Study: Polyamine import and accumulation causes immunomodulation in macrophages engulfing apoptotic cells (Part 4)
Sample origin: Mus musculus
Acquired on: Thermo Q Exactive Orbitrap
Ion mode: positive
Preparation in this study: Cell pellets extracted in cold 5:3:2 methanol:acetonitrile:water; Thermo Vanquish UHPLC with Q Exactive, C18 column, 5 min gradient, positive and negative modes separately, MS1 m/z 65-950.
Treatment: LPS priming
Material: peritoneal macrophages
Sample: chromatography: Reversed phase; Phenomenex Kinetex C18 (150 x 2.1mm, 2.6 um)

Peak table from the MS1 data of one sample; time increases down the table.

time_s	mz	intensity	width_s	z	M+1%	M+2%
82	101.097	3.8e4	3	-	-	-
82	354.040	3.2e5	30	-	-	-
82	331.044	3.1e5	23	-	-	-
82	160.060	2.3e5	25	-	-	-
82	84.960	1.8e5	49	-	-	-
82	92.523	1.6e5	45	-	-	-
82	101.060	1.5e5	70	-	-	-
82	189.087	1.4e5	17	-	-	-
82	155.974	7.2e4	53	-	-	-
82	335.018	6.7e4	28	-	-	-
82	99.014	1.7e5	7	-	-	-
82	122.019	1.1e5	45	-	-	-
82	353.026	6.6e4	24	-	-	-
82	131.930	4.7e4	10	-	-	-
82	157.974	4.3e4	9	-	-	-
82	358.020	3.7e4	7	-	-	-
82	73.274	3.6e4	8	-	-	-
83	120.081	1.2e5	57	-	-	-
83	91.025	1.1e5	37	-	-	-
83	159.102	4.9e4	15	-	-	-
83	339.010	4.3e4	5	-	-	-
83	186.018	4.0e4	5	-	-	-
83	70.013	4.3e5	45	-	-	-
83	486.959	6.1e4	24	-	-	-
83	128.046	4.8e4	18	-	-	-
83	72.938	4.5e4	2	-	-	-
83	83.536	4.1e4	5	-	-	-
83	436.341	3.7e4	2	-	-	-
84	139.048	3.7e4	3	-	-	-
84	199.029	3.5e4	4	-	-	-
84	180.044	4.4e4	3	-	-	-
84	201.972	3.1e4	2	-	-	-
85	186.539	2.8e5	17	-	-	-
85	378.040	1.3e5	33	-	-	-
85	120.981	1.2e5	46	-	-	-
85	176.013	7.0e4	42	-	-	-
85	128.019	6.6e4	48	-	-	-
85	116.524	4.9e4	3	-	-	-
85	112.029	4.6e4	7	-	-	-
85	114.964	4.4e4	20	-	-	-
85	156.066	4.2e4	2	-	-	-
85	293.119	4.1e4	6	-	-	-
85	247.092	6.6e4	24	-	-	-
85	111.538	4.4e4	4	-	-	-
85	137.081	4.3e4	4	-	-	-
85	201.018	4.3e4	4	-	-	-
85	139.049	4.1e4	7	-	-	-
85	136.087	3.7e4	3	-	-	-
85	121.101	3.3e4	3	-	-	-
86	114.967	4.5e4	13	-	-	-
86	139.963	5.9e4	21	-	-	-
86	91.505	4.1e4	2	-	-	-
86	145.086	3.6e4	5	-	-	-
86	84.081	3.9e5	70	-	-	-
86	166.086	1.7e5	13	-	-	-
86	99.014	1.7e5	6	-	-	-
86	121.065	1.1e5	53	-	-	-
86	128.118	4.9e4	12	-	-	-
86	104.054	4.8e4	3	-	-	-
86	155.990	4.2e4	5	-	-	-
86	141.051	3.9e4	5	-	-	-
87	116.037	2.0e5	31	-	-	-
87	162.007	1.0e5	40	-	-	-
87	91.524	6.7e4	45	-	-	-
87	117.055	6.4e4	53	-	-	-
87	200.995	4.9e4	6	-	-	-
87	196.016	4.8e4	9	-	-	-
87	116.082	4.5e4	2	-	-	-
87	72.938	4.0e4	4	-	-	-
87	101.096	3.5e4	2	-	-	-
87	127.544	5.0e4	14	-	-	-
87	192.979	4.5e4	16	-	-	-
87	196.993	4.2e4	5	-	-	-
87	158.981	3.8e4	1	-	-	-
87	173.081	4.9e4	5	-	-	-
87	100.025	3.7e4	4	-	-	-
87	240.101	3.4e4	3	-	-	-
88	164.136	1.7e5	67	-	-	-
88	338.016	7.8e4	29	-	-	-
88	113.024	7.0e4	51	-	-	-
88	114.026	5.3e4	6	-	-	-
88	159.065	4.2e4	10	-	-	-
88	184.075	4.1e4	2	-	-	-
88	186.185	3.9e4	3	-	-	-
88	170.081	3.6e4	3	-	-	-
88	142.050	3.8e4	3	-	-	-
88	97.040	1.2e5	75	-	-	-
89	81.521	1.2e6	6	-	-	-
89	153.127	4.9e4	16	-	-	-
89	88.525	4.6e4	4	-	-	-
89	100.030	3.8e4	3	-	-	-
89	436.341	3.4e4	3	-	-	-
90	110.522	3.0e5	7	-	-	-
90	119.037	8.3e4	39	-	-	-
90	144.138	5.3e4	10	-	-	-
90	209.194	4.6e4	6	-	-	-
90	238.927	4.0e4	2	-	-	-
90	97.029	5.6e4	21	-	-	-
90	116.082	3.7e4	2	-	-	-
90	101.097	3.7e4	4	-	-	-
